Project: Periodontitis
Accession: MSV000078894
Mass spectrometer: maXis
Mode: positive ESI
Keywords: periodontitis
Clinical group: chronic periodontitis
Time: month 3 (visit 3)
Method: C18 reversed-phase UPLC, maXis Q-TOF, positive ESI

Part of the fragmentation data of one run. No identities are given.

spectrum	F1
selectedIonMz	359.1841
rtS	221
   peak_mz          I
   359.186        999
   173.130        170
   227.109        105
   183.088         99
   337.170         84
   262.127         79
   330.880         72
   230.928         71
   251.080         68
   290.897         67
   348.365         62
   269.917         61
   244.134         61
   351.202         58
   323.883         56
   166.089         56
   274.317         54
   339.204         54
   151.033         52
   320.875         52
   236.870         51
   249.124         51
   255.155         51
   283.349         51
   310.900         51
   341.242         51
   354.861         51
   355.929         51

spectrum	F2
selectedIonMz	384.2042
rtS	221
   peak_mz          I
   384.204        999
   269.916         88
   313.206         76
   331.213         75
   346.895         69
   295.201         64
   341.874         64
   320.885         61
   310.878         59
   340.907         57
   381.188         57
   282.878         54
   296.876         54
   381.707         54
   290.895         53
   169.135         53
   299.900         51
   296.212         50
   252.873         49
   323.224         46
   382.701         45
   278.865         44
   213.099         43
   332.879         42
   317.889         42
   363.870         41
   337.899         41
   210.108         40

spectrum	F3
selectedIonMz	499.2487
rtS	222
   peak_mz          I
   499.249        999
   417.714        238
   136.075        232
   159.096        157
   256.144        156
   251.159        145
   456.206        132
   175.116        114
   230.112        109
   418.210        105
   233.131         94
   484.578         93
   485.805         93
   460.130         90
   496.910         90
   404.221         89
   181.123         86
   240.101         86
   465.808         86
   369.192         85
   350.100         84
   115.050         82
   368.884         82
   251.118         81
   450.251         81
   483.314         81
   482.803         80
   137.082         79

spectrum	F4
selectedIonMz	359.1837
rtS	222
   peak_mz          I
   359.184        999
   320.882        247
   337.166        232
   308.912        199
   337.673        194
   300.903        174
   262.923        166
   299.900        163
   330.380        152
   342.241        145
   300.799        143
   330.893        139
   215.886        135
   173.129        134
   277.096        128
   120.081        126
   333.908        123
   268.867        121
   344.162        121
   293.927        117
   303.828        117
   330.205        117
   251.091        115
   253.912        115
   284.149        115
   291.902        115
   324.803        115
   334.887        113

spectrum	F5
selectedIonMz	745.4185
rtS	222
   peak_mz          I
   745.416        999
   644.718         26
   738.547         26
   221.231         25
   565.014         24
   466.740         24
   596.721         23
   657.567         23
   649.319         23
   339.118         22
   675.324         22
   187.069         22
   210.139         22
   392.830         22
   743.829         15

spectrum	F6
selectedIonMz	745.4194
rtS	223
   peak_mz          I
   745.418        999
   711.316         24
   651.010         23
   491.793         22
   741.415         22
   186.129         21
   716.332         21
   552.169         20
   711.141         20
   562.767         19
   602.756         19
   667.744         19
   501.784         19
   723.610         19
   731.765         13
   741.476         13
   211.142         13
   688.674         13
   743.371         13
   614.293         13

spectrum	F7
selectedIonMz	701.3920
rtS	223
   peak_mz          I
   701.395        999
   255.140         66
   579.993         65
   185.169         65
   602.878         64
   698.509         63
   589.734         59
   495.686         58
   697.603         58
   294.142         56
   503.733         56
   478.952         55
   210.108         53
   657.276         53
   698.570         53
   337.183         53
   413.242         53
   495.164         53
   410.010         52
   187.073         51
   626.334         51
   465.766         50
   479.444         50
   226.120         49
   375.236         49
   441.222         49
   520.219         49
   199.076         48

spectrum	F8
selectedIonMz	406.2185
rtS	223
   peak_mz          I
   406.218        999
   343.786        118
   403.205        104
   206.935         94
   365.910         93
   360.385         86
   304.161         77
   363.886         76
   376.821         76
   305.894         75
   386.858         73
   201.174         72
   319.901         72
   341.235         71
   369.002         71
   241.938         69
   293.883         68
   316.856         68
   241.097         67
   366.871         67
   106.876         66
   264.897         66
   353.184         66
   362.859         66
   310.863         65
   344.131         65
   384.203         65
   187.092         64

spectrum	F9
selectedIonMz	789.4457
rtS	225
   peak_mz          I
   789.444        999
   683.972         48
   714.773         45
   780.742         45
   261.098         42
   686.705         42
   132.077         42
   476.739         42
   633.742         42
   538.304         41
   786.394         39
   254.145         35
   708.717         34
   353.216         29

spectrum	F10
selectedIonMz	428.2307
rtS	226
   peak_mz          I
   428.230        999
   368.889         68
   425.224         67
   414.824         59
   330.863         53
   364.916         51
   403.375         49
   362.881         47
   399.953         44
   329.893         41
   331.909         40
   175.112         40
   276.161         40
   359.869         40
   196.084         39
   358.869         39
   213.102         38
   303.329         38
   360.877         38
   244.130         37
   372.091         37
   260.918         37
   387.830         37
   397.872         37
   262.826         36
   354.377         36
   405.881         36
   357.868         35

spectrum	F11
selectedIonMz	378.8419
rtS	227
   peak_mz          I
   378.840        999
   130.066        133
   170.062        122
   358.364         82
   339.127         81
   354.889         81
   329.823         73
   330.149         71
   323.809         63
   302.886         61
   358.880         60
   329.888         58
   120.081         57
   299.904         54
   367.418         51
   291.110         51
   313.208         50
   328.397         49
   330.906         49
   136.077         48
   344.135         48
   320.847         46
   301.127         45
   359.889         45
   295.196         45
   323.893         45
   331.141         45
   336.092         45

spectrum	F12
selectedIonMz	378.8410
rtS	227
   peak_mz          I
   378.841        999
   130.068        275
   136.077        160
   170.062        131
   120.081        117
   320.878        113
   339.132        105
   330.147        102
   329.882         99
   312.092         89
   103.054         86
   318.872         86
   292.101         84
   131.070         82
   207.083         82
   319.369         79
   329.123         77
   289.915         76
   291.103         76
   336.135         76
   344.120         76
   268.097         75
   289.057         74
   312.126         74
   340.135         73
   327.890         71
   115.088         70
   332.154         69

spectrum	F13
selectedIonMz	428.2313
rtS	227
   peak_mz          I
   428.229        999
   368.870         87
   308.176         86
   384.799         73
   329.882         71
   354.433         71
   424.737         71
   381.805         70
   409.998         70
   261.921         67
   291.888         67
   236.112         66
   362.859         66
   367.357         66
   219.150         65
   382.882         65
   409.362         65
   177.118         63
   283.183         63
   321.853         63
   401.358         63
   241.110         62
   282.857         62
   320.093         62
   386.843         62
   400.936         62
   353.311         61
   404.467         61

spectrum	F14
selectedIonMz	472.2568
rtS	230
   peak_mz          I
   472.254        999
   469.859        143
   120.080        127
   414.861        120
   400.717        113
   369.652        109
   445.837        106
   410.833        104
   374.831        101
   431.888         99
   350.822         96
   430.176         96
   448.848         96
   409.209         94
   411.187         94
   396.192         93
   435.908         93
   427.500         91
   364.333         90
   389.189         90
   466.487         90
   429.286         89
   468.921         89
   405.849         87
   270.189         86
   427.335         86
   469.175         86
   131.044         84

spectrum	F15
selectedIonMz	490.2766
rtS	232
   peak_mz          I
   428.853        999
   446.863        928
   173.128        858
   368.884        813
   120.081        745
   490.276        681
   129.103        607
   429.855        607
   464.871        589
   201.122        586
   392.832        583
   118.088        539
   205.120        516
   430.847        454
   159.114        448
   350.875        410
   244.129        401
   110.070        392
   332.864        377
   395.818        365
   466.871        360
   472.840        360
   410.842        345
   378.877        330
   174.130        310
   448.882        298
   233.162        289
   277.123        289

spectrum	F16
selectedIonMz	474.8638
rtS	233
   peak_mz          I
   120.081        999
   474.860        450
   103.054        136
   207.111        122
   211.071        107
   249.124         89
   368.894         87
   121.086         86
   118.088         77
   392.828         77
   415.662         77
   472.755         76
   388.886         70
   377.863         68
   434.171         68
   412.100         65
   430.836         65
   468.120         60
   277.118         59
   320.868         59
   453.914         59
   440.156         57
   461.160         57
   428.849         56
   441.497         55
   441.836         55
   335.815         54
   468.869         53

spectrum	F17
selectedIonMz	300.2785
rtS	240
   peak_mz          I
   300.280        999
   140.144        196
   212.915         69
   171.126         60
   235.170         50
   275.204         50
   209.149         49
   257.249         41
   230.933         40
   276.934         37
   263.736         37
   194.963         36
   194.908         34
   227.885         33
   206.937         31
   260.915         29
   144.937         28
   159.000         28
   212.945         28
   141.154         27
   218.918         27
   255.873         27
   140.066         27
   172.971         27
   252.917         26
   290.901         23
   253.914         22
   232.939         21

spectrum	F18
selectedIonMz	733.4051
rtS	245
   peak_mz          I
   173.094        999
   733.403        634
   458.309        607
   286.177        512
   159.092        391
   642.428        372
   245.187        313
   129.101        288
   651.685        271
   145.098        253
   459.314        232
   454.242        220
   471.273        213
   727.415        207
   214.125        204
   689.704        201
   310.186        192
   372.208        192
   244.096        189
   689.381        176
   344.144        175
   652.001        172
   245.086        171
   472.257        159
   690.039        159
   201.125        157
   571.393        156
   186.123        152

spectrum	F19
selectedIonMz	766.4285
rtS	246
   peak_mz          I
   766.432        999
   173.094        739
   557.376        720
   727.735        692
   727.063        637
   286.177        499
   727.404        487
   670.463        430
   145.099        359
   472.259        357
   244.094        345
   728.071        339
   245.077        296
   558.381        280
   741.497        270
   159.091        263
   500.358        262
   231.172        247
   214.119        246
   300.170        245
   102.054        237
   272.179        206
   641.336        205
   542.784        187
   372.201        183
   657.368        172
   607.325        163
   227.176        160

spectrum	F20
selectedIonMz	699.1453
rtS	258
   peak_mz          I
   699.143        999
   133.088        228
   309.191        155
   221.138        151
   144.078        146
   175.085        127
   110.071        124
   667.092        122
   696.385        113
   177.112        109
   697.358        109
   697.634        103
   152.062         97
   286.178         95
   254.148         91
   146.095         87
   525.276         86
   397.725         84
   204.775         81
   279.829         79
   523.245         78
   657.362         77
   598.910         76
   298.174         75
   453.924         75
   586.218         75
   672.873         75
   265.166         73

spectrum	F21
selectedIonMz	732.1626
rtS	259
   peak_mz          I
   732.160        999
   730.658        216
   265.165        120
   133.083        116
   730.422        110
   729.808        107
   144.076        103
   177.115         95
   657.366         89
   730.157         84
   728.197         78
   687.697         76
   518.315         75
   724.130         75
   279.818         74
   323.847         74
   219.124         73
   367.880         73
   679.512         72
   728.079         72
   337.695         71
   353.218         71
   721.174         71
   505.806         70
   313.665         69
   336.687         69
   713.977         69
   364.205         67

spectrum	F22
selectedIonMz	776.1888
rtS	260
   peak_mz          I
   776.188        999
   769.385         74
   166.091         71
   221.137         65
   764.932         64
   765.432         62
   774.253         60
   773.229         59
   774.680         51
   690.024         49
   424.901         47
   276.162         47
   458.767         47
   335.182         45
   533.544         45
   188.103         43
   514.962         42
   762.176         42
   731.404         41

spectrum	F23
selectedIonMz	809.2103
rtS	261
   peak_mz          I
   809.206        999
   133.086        227
   807.710        128
   177.111         91
   102.072         88
   144.080         84
   776.204         80
   166.089         77
   221.139         72
   129.104         70
   798.491         69
   481.257         65
   190.107         62
   807.462         61
   605.092         58
   806.908         58
   710.415         57
   394.709         57
   776.803         57
   540.267         55
   375.194         54
   787.738         54
   644.123         53
   791.571         53
   798.214         53
   203.153         53
   780.165         53
   571.082         52

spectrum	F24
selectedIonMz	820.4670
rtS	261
   peak_mz          I
   820.460        999
   818.724        345
   177.120        157
   665.726        154
   166.088        148
   818.964        140
   706.710        130
   813.157        125
   798.697        112
   321.839        110
   759.507        110
   818.091        109
   715.295        107
   785.044        104
   803.246        102
   541.349        100
   428.224         99
   661.648         99
   809.226         99
   812.949         99
   568.974         97
   688.661         97
   769.669         97
   102.069         94
   426.177         94
   491.595         94

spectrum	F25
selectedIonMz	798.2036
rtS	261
   peak_mz          I
   798.203        999
   124.082        263
   796.703        189
   232.135        180
   133.086        158
   322.210        100
   794.304         92
   221.138         89
   780.404         87
   430.886         84
   144.074         82
   250.831         82
   508.269         82
   584.341         82
   791.476         82
   175.082         80
   346.208         80
   248.114         79
   287.148         79
   248.794         78
   592.396         78
   617.720         78
   111.042         77
   298.177         77
   535.811         77
   785.161         77
   785.836         77
   656.028         75

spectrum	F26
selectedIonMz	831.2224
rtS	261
   peak_mz          I
   831.220        999
   828.480        122
   829.468        116
   820.224        114
   829.007        108
   221.139         98
   227.103         91
   664.357         91
   340.203         90
   232.142         87
   187.105         86
   259.164         83
   287.165         83
   295.843         83
   146.098         82
   806.315         82
   637.342         81
   688.635         81
   773.475         81
   155.098         80
   826.733         80
   463.297         78
   809.119         78
   144.072         77
   815.603         77
   829.233         77
   743.995         76
   813.208         76

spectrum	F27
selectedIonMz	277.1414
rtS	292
   peak_mz          I
   234.952        999
   216.942        611
   198.933        535
   252.962        261
   277.141        256
   235.954        179
   152.954        118
   200.929        118
   217.938        103
   257.966         92
   212.921         90
   218.939         88
   236.953         78
   134.942         68
   199.931         65
   261.932         60
   195.910         56
   201.910         54
   170.964         54
   158.978         53
   181.948         51
   156.971         45
   258.972         45
   194.906         43
   169.968         40
   201.929         40
   230.936         39
   239.958         36

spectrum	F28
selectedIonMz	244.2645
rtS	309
   peak_mz          I
   244.264        999
   230.931        201
   212.925        122
   234.937        121
   239.938        111
   223.928        110
   240.929         98
   222.947         75
   177.899         72
   219.940         72
   203.922         70
   194.908         69
   238.928         68
   222.924         67
   241.933         62
   221.926         56
   226.252         56
   155.913         53
   218.946         50

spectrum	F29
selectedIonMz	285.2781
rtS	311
   peak_mz          I
   270.915        999
   260.915        764
   270.282        718
   244.935        685
   261.915        620
   106.088        496
   252.011        457
   145.033        450
   264.915        450
   180.934        418
   215.891        411
   185.905        405
   233.899        392
   245.917        392
   224.884        385
   242.917        385
   244.889        385
   252.943        379
   272.919        379
   232.931        359
   269.921        359
   251.905        307
   198.936        300
   258.910        281

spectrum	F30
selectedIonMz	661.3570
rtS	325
   peak_mz          I
   661.356        999
   518.795        103
   566.811         89
   437.185         88
   548.815         84
   522.062         75
   547.777         71
   284.139         69
   365.229         64
   487.814         63
   575.339         48
   568.766         43
   586.824         43

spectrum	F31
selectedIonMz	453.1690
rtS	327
   peak_mz          I
   453.167        999
   434.870         50
   396.839         44
   361.261         35
   416.843         34
   260.911         33
   329.902         33
   336.897         32
   380.287         32
   261.940         31
   405.864         31
   341.246         30
   414.843         28
   323.235         26
   446.840         26
   357.862         26
   451.270         22
   386.840         22
   395.827         21

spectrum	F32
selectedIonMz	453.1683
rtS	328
   peak_mz          I
   453.168        999
   392.866         26
   270.922         24
   450.876         24
   396.141         23
   446.859         23
   375.880         22
   416.174         22
   329.880         21
   414.858         21
   314.070         21
   337.235         21
   387.845         21
   447.831         21
   357.860         20
   444.948         20
   330.388         18
   427.831         18
   400.875         15
   410.825         15
   339.377         14
   415.854         14
   388.904         14

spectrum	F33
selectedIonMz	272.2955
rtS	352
   peak_mz          I
   272.295        999
   234.952        361
   216.942        349
   193.948        170
   269.918        167
   198.932        156
   232.927        125
   158.923        123
   222.945        105
   250.940         92
    96.996         90
   218.953         87
   170.930         82
   239.940         82
   251.909         79
   212.913         77
   152.954         76
   204.938         74
   263.923         73
   252.960         69
   267.915         69
   230.937         67
   254.930         62
   214.918         57
   158.992         56
   228.930         56
   260.903         54

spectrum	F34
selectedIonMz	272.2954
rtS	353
   peak_mz          I
   272.297        999
   234.951        293
   216.944        199
   214.918        146
   206.890        136
   239.938        128
   269.916        119
   193.948        115
   221.922        114
   244.936        102
   232.929         93
   257.972         87
   186.920         85
   217.923         80
   160.934         78
   253.914         77
   234.909         75
   169.047         73
   248.155         73
   128.886         72
   181.064         72
   222.931         72
   231.166         72
   166.058         71
   262.923         71
   260.919         68
   198.930         59
   252.960         57

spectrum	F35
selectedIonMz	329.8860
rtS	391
   peak_mz          I
   289.156        999
   290.158        166
   299.905        117
   290.898        106
   307.166        104
   251.108         94
   308.167         84
   233.091         75
   281.344         74
    45.054         71
   280.937         71
   295.918         71
   322.892         71
   184.941         68
   317.224         68
   295.082         67
   290.982         65
   228.961         64
   245.892         63
   292.884         63
   309.903         62
   289.359         61
   263.899         59
   301.908         57
   291.159         55
   227.885         54
   267.867         53
   291.900         51

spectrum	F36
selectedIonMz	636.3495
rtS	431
   peak_mz          I
   636.350        999
   428.851        162
   410.842        114
   446.868        108
   542.853        107
   516.471        105
   500.818        100
   485.310         93
   265.149         91
   488.791         90
   566.723         87
   547.669         85
   634.317         84
   592.762         83
   308.159         81
   522.748         81
   464.877         73
   633.847         68
   105.069         66
   633.360         60
   361.231         54

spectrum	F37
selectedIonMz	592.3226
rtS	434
   peak_mz          I
   592.322        999
   462.125         93
   590.304         83
   589.320         75
   343.332         72
   323.865         67
   427.245         66
   544.092         66
   558.106         65
   105.078         63
   468.142         62
   352.867         60
   524.278         60
   566.813         60
   589.809         56
   530.271         46
   442.741         43
   507.268         41

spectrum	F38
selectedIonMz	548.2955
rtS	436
   peak_mz          I
   548.295        999
   545.289        125
   545.795        124
   105.068        118
   422.180        108
   526.786        108
   394.215        100
   468.820         97
   477.496         90
   503.805         86
   133.090         84
   504.894         84
   177.107         82
   419.842         82
   425.832         80
   470.866         80
   432.848         68
   527.033         68
   312.877         63
   506.817         63
   321.120         59
   430.852         58
   436.189         58
   448.868         56
   546.291         53

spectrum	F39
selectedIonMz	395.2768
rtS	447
   peak_mz          I
   395.276        999
   354.885        236
   359.879        193
   283.908        136
   351.882        130
   320.857        124
   348.867        116
   269.919        112
   377.903        111
   357.865        110
   248.942        104
   336.876         97
   372.881         97
   160.060         95
   306.827         95
   356.877         93
   133.023         82
   271.003         82
   294.831         82
   278.350         81
   311.867         81
   344.869         81
   345.017         81
   326.942         80
   340.885         80
   374.365         80
   338.880         78
   361.862         78

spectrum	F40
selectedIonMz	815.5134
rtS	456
   peak_mz          I
   815.515        999
   711.301         45
   574.719         45
   743.317         42
   672.710         29

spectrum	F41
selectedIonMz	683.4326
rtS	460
   peak_mz          I
   683.434        999
   627.804         34
   590.770         24
   617.722         21

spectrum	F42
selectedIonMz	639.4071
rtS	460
   peak_mz          I
   639.405        999
   410.840         90
   136.932         65
   503.131         63
   446.864         57
   464.882         46
   636.679         40

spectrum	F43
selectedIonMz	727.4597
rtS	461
   peak_mz          I
   727.461        999
   642.346         19
   184.074         18
   640.720         11
   657.236         10
   244.136         10
   359.201         10
   214.125         10
   545.080         10
   567.792          8
   643.376          7
   200.106          7
   686.705          7
   725.690          7

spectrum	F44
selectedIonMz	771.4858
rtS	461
   peak_mz          I
   771.486        999
   685.164         28
   192.100         27
   395.282         26
   449.212         24
   598.419         22
   690.691         22

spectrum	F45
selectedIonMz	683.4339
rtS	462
   peak_mz          I
   683.431        999
   525.476         22
   489.551         22
   243.130         21
   597.349         20
   521.272         20
   433.181         19
   598.328         16
   599.327         15
   419.228         14

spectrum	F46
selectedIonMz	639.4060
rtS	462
   peak_mz          I
   639.408        999
   446.862         58
   615.256         36
   430.849         34
   468.827         31
   188.097         30
   215.089         30
   605.016         30
   464.872         25
   513.276         25
   526.805         24
   199.096         23
   540.746         22
   466.887         22

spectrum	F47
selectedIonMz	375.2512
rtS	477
   peak_mz          I
   375.252        999
   290.896        103
   352.925         95
   272.892         91
   354.886         86
   360.102         70
   231.953         69
   289.161         67
   194.908         65
   320.877         64
   316.214         62
   224.890         61
   316.862         61
   372.900         61
   250.123         59
   318.909         59
   340.876         59
   123.014         57
   278.878         56
   358.315         56
   329.906         53
   307.868         52
   249.107         48
   281.891         48
   315.200         46
   268.882         44
   327.887         42
   330.852         41

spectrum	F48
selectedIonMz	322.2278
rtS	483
   peak_mz          I
   322.228        999
   303.187        204
   131.001        157
   285.176        151
   252.910         86
   290.897         85
   149.013         78
   187.911         74
   276.065         67
   295.061         65
   217.131         65
   267.163         65
   223.051         63
   298.917         61
   291.033         56
   299.904         51
   291.243         50
   291.905         48
   297.065         48
   204.243         47
   286.074         47
   244.903         46
   112.029         45
   271.931         45
   280.094         45
   212.942         44
   273.892         43
   138.937         39

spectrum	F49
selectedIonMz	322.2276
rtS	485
   peak_mz          I
   322.229        999
   299.896        464
   217.127        415
   285.172        383
   131.000        380
   282.905        302
   303.184        278
   281.908        243
   298.924        243
   112.027        232
   251.903        225
   264.884        225
   290.899        222
   277.075        208
   243.934        204
   267.166        204
   294.909        183
   234.900        172
   291.898        155
   280.920        148
   300.915        141

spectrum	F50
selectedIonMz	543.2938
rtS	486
   peak_mz          I
   543.293        999
   500.272         99
   350.889         83
   498.507         56
   468.826         54
   482.820         51
   508.040         51
   400.462         47
   419.836         47
   491.114         46
   251.900         45
   428.859         45
   468.714         44
   488.135         44
   541.237         43
   392.839         41
   482.855         41
   502.798         39
   368.887         37
   499.286         36
   498.982         34
   241.106         33
   468.863         33
   485.791         33
   327.191         32
   223.086         31
   393.843         31
   464.878         30

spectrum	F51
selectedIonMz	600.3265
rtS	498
   peak_mz          I
   600.324        999
   271.327         81
   105.074         77
   270.318         73
   477.243         72
   597.315         71
   394.862         64
   565.094         64
   397.197         62
   597.825         62
   199.089         60
   245.124         59
   465.791         59
   511.758         59
   199.117         56
   287.147         52
   155.067         49
   594.743         47
   295.140         45
   383.202         45
   274.152         43
   375.195         43
   466.812         42
   536.781         41
   227.126         39
   598.340         39
   317.163         38
